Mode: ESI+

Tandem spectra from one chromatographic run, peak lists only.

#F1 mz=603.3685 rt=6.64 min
355.264 100
309.258 61
337.255 27
325.210 20
356.267 20
185.097 19
310.263 16
245.155 14
215.179 12
319.240 8
145.100 8
227.144 7
337.208 7
201.163 6
338.258 6
338.205 6
121.102 5
357.268 5
140.068 5
373.273 5
109.101 5
199.145 4
119.086 4
186.101 4
161.131 4
259.168 4
213.165 4
149.133 4

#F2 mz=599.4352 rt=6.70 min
337.206 100
319.196 81
338.207 20
320.197 17
140.069 15
355.219 6
355.263 5
597.397 4
133.087 4
558.021 4
339.207 3

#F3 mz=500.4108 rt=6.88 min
500.410 100
454.405 80
455.409 31
456.412 4
482.401 2

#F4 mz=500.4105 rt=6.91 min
500.411 100
454.406 85
455.409 28
456.415 6
482.399 3
497.284 2

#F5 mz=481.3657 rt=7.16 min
481.363 100
479.353 13
227.103 11
140.070 9
313.271 7
240.914 6
349.032 5
203.071 5
311.271 4
479.242 4

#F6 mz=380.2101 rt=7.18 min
185.011 100
189.006 97
170.995 96
174.990 83
199.026 76
199.002 65
184.986 61
153.021 40
131.001 40
195.068 39
187.006 39
167.037 39
181.051 38
172.991 29
157.017 28
186.982 26
339.182 26
140.994 25
155.014 25
203.024 25
201.023 24
167.015 24
176.984 24
200.997 24
142.999 23
213.039 22
181.029 21
169.030 20

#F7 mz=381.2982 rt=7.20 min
185.011 100
189.006 89
170.995 89
174.990 73
199.027 68
199.001 62
381.298 53
143.001 48
184.988 47
187.005 47
167.036 46
153.021 45
131.001 41
152.995 36
172.992 36
191.001 33
156.980 32
157.014 30
176.984 29
195.068 29
203.020 27
186.981 27
181.052 26
201.025 25
155.014 24
140.994 23
213.040 23
200.998 21

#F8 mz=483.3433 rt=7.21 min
483.342 100
319.262 39
481.363 29
186.065 13
187.071 7
313.279 5
320.262 5
481.278 5
140.066 4
268.937 3
155.008 3
241.919 3
209.078 3
227.102 3
480.360 3
235.130 3
117.968 3
181.083 2
163.015 2
165.092 2

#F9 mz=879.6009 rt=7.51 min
879.600 100
878.573 5
878.653 4

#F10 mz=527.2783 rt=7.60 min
458.400 100
482.437 45
142.939 28
527.280 14
459.406 14
483.444 14
341.307 8
184.890 7
144.936 5
326.284 5
525.299 4

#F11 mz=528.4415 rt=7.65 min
528.442 100
482.435 73
483.438 24
484.443 7
142.939 4
525.392 2
458.400 2
193.084 2
437.206 2
511.420 2
526.411 1

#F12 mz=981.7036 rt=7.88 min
689.525 100
564.442 62
690.528 49
565.445 22
595.350 15
691.533 11
596.353 7
546.429 6
671.515 5
566.449 4
672.520 3
547.433 3
562.430 3
692.532 2

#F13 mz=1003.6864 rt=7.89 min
617.331 100
1003.684 71
711.505 36
618.332 31
712.511 14
492.250 13
619.332 8
586.426 6
713.516 5
615.332 4
341.157 3
367.162 2
1001.678 2
327.171 2
709.501 2

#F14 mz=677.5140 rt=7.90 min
538.519 100
675.515 43
539.521 27
674.506 24
355.261 19
312.290 12
337.251 11
149.133 10
305.249 7
551.329 6
245.154 6
294.280 5
495.269 5
356.263 5
235.168 5
142.941 4
227.141 4
540.521 4
309.259 4
520.505 4
168.109 4
201.166 4
150.136 4
607.394 4
357.281 4
538.455 4
641.464 4
213.165 4

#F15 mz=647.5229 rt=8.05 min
357.279 100
358.283 24
645.492 24
339.268 15
237.224 11
261.186 8
221.155 7
255.235 7
311.275 7
247.170 7
147.118 7
149.132 6
275.200 6
161.134 6
215.178 6
135.118 6
235.167 4
243.212 4
219.213 4
340.272 4
181.120 3
201.163 3
229.192 3
187.148 3
263.200 3
541.465 3
262.188 3
175.152 3

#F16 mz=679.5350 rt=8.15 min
538.520 100
539.522 39
677.529 33
357.280 29
676.515 16
326.309 14
358.282 13
305.249 12
540.525 10
149.134 10
679.530 7
163.149 7
339.266 6
121.103 6
247.168 6
521.517 5
520.512 4
261.185 4
201.164 3
233.153 3
203.178 3
95.087 3
193.124 3
308.297 3
135.115 3
147.119 3
163.113 3
641.413 3

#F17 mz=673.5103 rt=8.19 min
355.263 100
673.501 94
357.278 40
309.258 28
356.264 26
337.249 18
671.485 14
245.152 13
373.277 10
358.287 9
310.259 9
215.180 7
338.254 7
339.269 6
135.116 6
201.165 6
149.132 6
247.170 5
213.166 5
279.231 5
200.168 5
670.506 4
109.103 4
261.187 4
263.237 4
255.172 4
395.284 4
125.096 4

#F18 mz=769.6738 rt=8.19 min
769.674 100
194.996 29
488.284 26
179.002 23
229.002 18
197.012 17
164.987 17
357.281 17
148.003 12
435.279 11
599.469 10
196.975 10
213.005 9
198.989 8
210.989 7
180.982 7
489.276 7
281.104 7
358.283 7
464.285 6
249.081 5
247.017 5
450.293 5
767.535 5
214.995 4
198.011 4
267.089 4
601.462 4

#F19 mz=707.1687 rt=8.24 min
707.169 100
355.264 12
357.069 9
309.256 8
356.071 4
355.068 4
145.102 4
337.255 3
245.157 3
430.296 3
373.097 3
310.263 3
285.011 3
358.069 2
360.030 2
299.069 2
223.065 2
215.180 2
301.059 2
225.062 2
359.031 2
361.030 2
224.067 2
343.021 2
705.503 2
319.238 2
356.264 2
357.279 2

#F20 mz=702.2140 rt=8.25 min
355.070 100
223.065 51
299.063 37
359.029 35
356.071 33
285.010 28
281.051 25
357.068 24
341.018 24
429.088 24
371.107 23
225.045 18
267.000 15
360.028 14
149.046 12
300.065 11
372.102 10
430.091 10
286.014 8
224.064 7
167.057 7
297.083 7
445.121 6
342.019 6
361.030 6
73.047 6
431.081 5
282.050 5

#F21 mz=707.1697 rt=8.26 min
707.169 100
357.069 6
356.068 5
355.262 4
355.071 4
299.066 4
285.010 3
309.259 3
223.062 3
361.029 2
268.998 2
360.026 2
430.296 2
283.048 2
301.063 2
149.136 2
431.084 2
145.100 2
281.052 2
357.280 2
151.041 2
337.253 2
358.074 2
356.259 1
319.240 1
267.004 1
372.102 1
341.020 1

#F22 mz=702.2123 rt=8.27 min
355.070 100
299.064 51
223.063 45
359.030 40
371.098 34
285.010 33
281.050 28
225.043 26
356.072 26
429.092 22
360.030 20
341.016 19
357.065 17
286.010 16
430.090 15
699.513 12
73.049 12
266.996 12
149.043 11
287.009 11
224.064 11
445.124 10
207.033 10
297.082 10
300.063 9
301.062 9
361.018 9
343.004 8

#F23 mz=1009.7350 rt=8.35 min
717.559 100
718.560 59
592.474 53
593.478 24
595.349 20
719.564 19
596.353 9
574.461 7
594.483 6
700.555 5
699.548 3
591.454 3

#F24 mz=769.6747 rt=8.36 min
769.677 100
488.280 40
179.000 27
194.996 25
229.001 22
197.010 22
164.986 20
213.007 19
148.004 16
214.986 11
357.277 11
180.001 11
435.280 10
489.284 10
281.104 10
198.992 9
180.980 8
267.091 8
729.463 8
181.000 8
727.433 8
196.976 7
599.469 7
728.445 6
195.997 6
214.007 6
210.990 6
767.549 6

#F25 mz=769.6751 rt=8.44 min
769.672 100
488.282 32
179.001 22
194.997 19
197.011 15
229.004 14
213.009 13
164.984 13
731.476 13
210.991 10
148.003 9
449.298 8
196.975 8
435.282 8
265.072 7
247.017 7
413.201 7
357.275 7
281.106 7
214.984 6
267.090 6
411.184 5
357.194 5
180.995 5
489.280 5
249.081 5
414.202 5
182.997 5

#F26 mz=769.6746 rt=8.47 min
769.673 100
488.281 34
194.995 33
179.002 31
213.006 21
229.001 21
197.012 14
164.987 12
489.286 11
180.984 10
599.474 10
210.992 8
435.281 8
281.104 7
413.200 7
148.003 7
299.120 6
198.990 6
357.275 6
195.995 6
729.449 6
263.093 5
727.448 5
255.218 5
731.480 5
466.292 5
767.512 4
214.009 4

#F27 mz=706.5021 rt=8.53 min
706.502 100
414.300 23
339.270 9
321.257 7
703.484 5
215.174 5
704.546 5
703.547 4
229.159 4
536.472 4
581.442 4
580.434 3
168.061 3
703.597 3
563.423 3
704.485 3
161.135 3
631.471 3
357.276 3
703.343 3
213.164 3

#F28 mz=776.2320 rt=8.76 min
355.070 100
356.071 35
371.100 33
223.065 31
359.029 30
299.062 27
429.088 22
357.068 21
281.052 20
341.018 19
285.010 18
372.102 13
297.083 12
225.045 11
342.020 9
224.064 9
266.999 9
430.089 9
360.030 9
431.087 8
446.118 8
373.100 8
149.046 7
300.064 7
445.118 7
73.047 6
415.036 6
361.030 6

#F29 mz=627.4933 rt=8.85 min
624.033 100
625.037 11
237.224 10
145.061 8
542.009 7
294.246 6
106.049 4
312.253 4
560.018 4
394.974 4
355.263 4
625.429 4
399.285 3
116.036 3
623.023 3
477.994 3
238.223 3
381.281 3
478.998 3
299.062 2
223.060 2
285.011 2
266.242 2
623.946 2
622.027 2
267.241 2

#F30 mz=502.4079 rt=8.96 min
502.407 100
485.403 29
440.427 21
412.393 12
460.359 8
441.429 8
486.407 7
500.449 6
141.061 6
484.395 5
487.402 4
121.100 3
413.394 3
452.431 3
93.070 2
119.084 2
438.409 2
461.362 2
133.101 2
442.437 2
203.178 2
444.368 2
482.435 2

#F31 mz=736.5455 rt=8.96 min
736.547 100
734.535 70
454.295 57
455.297 17
697.471 15
357.284 10
464.275 10
306.279 8
733.544 7
359.029 7
698.484 7
456.301 6
339.264 6
417.231 6

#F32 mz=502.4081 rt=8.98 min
502.408 100
485.406 23
440.427 20
486.406 12
441.431 11
412.395 10
460.358 10
141.060 6
413.394 6
500.439 4
461.361 3
500.384 3
487.410 3
123.040 3
71.088 3
484.403 2

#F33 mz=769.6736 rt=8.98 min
769.673 100
179.000 33
194.996 24
229.003 19
197.012 16
210.992 12
213.007 11
180.982 11
488.279 11
435.277 10
180.000 10
196.976 9
164.984 8
214.986 7
281.110 7
148.003 6
267.091 6
449.291 6
195.997 6
249.083 5
198.993 5
603.492 4
198.013 4
436.287 4
767.571 4
214.007 4
282.106 4
165.988 4

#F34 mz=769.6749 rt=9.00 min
769.675 100
179.002 28
194.997 23
488.278 15
197.015 11
210.991 11
229.001 10
196.977 10
164.986 10
267.089 10
180.980 10
435.283 8
198.989 7
281.108 7
148.005 7
213.005 7
766.568 6
489.283 5
180.002 5
249.077 5
283.086 4
214.987 4
449.294 4
767.636 4
195.997 4
466.283 3
231.002 3
517.413 3

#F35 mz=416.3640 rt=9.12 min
151.076 100
416.365 30
191.107 18
150.068 18
152.081 14
177.091 8
122.073 3
192.111 3
135.081 3
164.084 2
123.079 2

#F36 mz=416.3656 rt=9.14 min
151.076 100
416.365 21
150.068 19
191.107 19
152.080 15
177.091 6
123.081 4
205.123 3
192.110 2
164.083 2

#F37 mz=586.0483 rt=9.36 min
558.016 100
524.503 88
586.044 36
252.269 29
566.515 25
525.506 23
475.997 19
506.498 16
567.523 15
455.984 14
265.254 11
270.278 11
264.269 10
393.970 8
583.461 7
559.018 7
253.269 7
121.102 7
272.260 7
331.955 6
507.490 6
69.071 5
240.270 5
494.005 5
312.293 5
584.524 5
523.493 4
296.257 4

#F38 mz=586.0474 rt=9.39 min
558.016 100
586.048 49
524.506 14
476.003 12
393.972 12
252.271 11
559.025 8
455.984 7
264.271 7
582.486 7
525.516 6
583.495 5
583.326 5
265.252 5
137.134 5
305.241 4
413.975 4
506.500 4

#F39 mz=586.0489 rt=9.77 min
558.016 100
586.051 37
559.016 14
475.998 12
455.985 9
393.972 8
264.271 5
270.278 5
282.276 5
296.295 4
293.132 4
331.955 4
566.551 4
135.119 3
413.976 3
567.554 3
209.079 3

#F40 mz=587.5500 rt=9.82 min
587.548 100
558.017 34
586.048 15
559.021 7
455.991 6
475.991 5
585.451 4
393.971 3
413.974 2
227.930 1
267.951 1
457.008 1
477.002 1
585.367 1
494.012 1
557.937 1
123.080 1

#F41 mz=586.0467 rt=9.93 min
558.016 100
586.046 48
559.018 16
584.486 14
455.990 12
413.976 9
393.968 8
125.990 8
475.994 8
177.090 7
123.042 6
373.966 5
331.956 5
351.963 5
274.932 5
557.919 5
197.077 5
176.078 4
124.046 4

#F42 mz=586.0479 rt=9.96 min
558.016 100
586.047 44
475.989 12
559.018 11
455.989 10
393.969 10
413.982 6
331.954 6
80.951 5

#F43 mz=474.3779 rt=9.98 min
474.377 100
456.367 64
400.360 42
457.371 26
401.359 15
315.303 10
382.350 7
458.362 6
120.084 4
175.148 4
383.342 4
365.325 4
161.132 3
107.968 3
95.084 3
251.041 3
109.102 3
83.086 2
363.173 2
121.099 2
157.103 2
319.230 2
459.368 2
313.287 2
